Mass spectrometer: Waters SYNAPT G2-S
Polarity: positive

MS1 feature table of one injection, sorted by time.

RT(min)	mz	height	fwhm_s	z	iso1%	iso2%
11.61	723.284	2.3e3	34	-	-	-
11.61	778.888	2.2e3	44	-	-	-
11.67	821.525	3.3e3	32	-	-	-
11.67	715.620	3.0e3	20	-	-	-
11.67	746.675	2.8e3	37	-	-	-
11.67	788.094	2.5e3	25	-	-	-
11.67	743.290	2.4e3	44	-	-	-
11.67	741.456	2.4e3	70	-	-	-
11.73	692.440	3.6e3	34	-	-	-
11.73	765.297	3.2e3	37	-	-	-
11.73	737.796	3.0e3	24	2	94	-
11.73	799.507	3.0e3	41	-	-	-
11.73	748.291	2.9e3	61	-	-	-
11.73	770.679	2.7e3	29	-	-	-
11.73	727.877	2.4e3	44	-	-	-
11.73	725.793	2.1e3	25	-	-	-
11.73	752.867	2.0e3	32	-	-	-
11.73	778.098	1.6e3	25	-	-	-
11.81	681.426	3.8e3	51	-	-	-
11.81	645.403	2.6e3	17	-	-	-
11.87	772.480	2.9e3	29	-	-	-
11.87	790.494	2.7e3	29	-	-	-
11.87	707.289	2.7e3	49	-	-	-
11.87	698.285	2.1e3	29	-	-	-
11.87	676.262	1.9e3	29	-	-	-
11.95	729.457	3.9e3	32	-	-	-
11.95	737.473	3.7e3	78	-	-	-
11.95	677.419	3.3e3	46	-	-	-
11.95	763.479	2.6e3	20	-	-	-
11.95	701.936	2.4e3	41	-	-	-
11.95	756.895	2.3e3	25	-	-	-
11.95	768.301	2.0e3	25	-	-	-
11.95	684.437	1.8e3	49	-	-	-
11.95	745.977	1.6e3	42	-	-	-
12.01	676.431	3.0e3	54	-	-	-
12.01	693.443	2.7e3	54	-	-	-
12.01	702.449	2.6e3	82	-	-	-
12.01	780.488	2.5e3	78	-	-	-
12.01	786.511	2.3e3	58	-	-	-
12.01	710.440	2.3e3	44	-	-	-
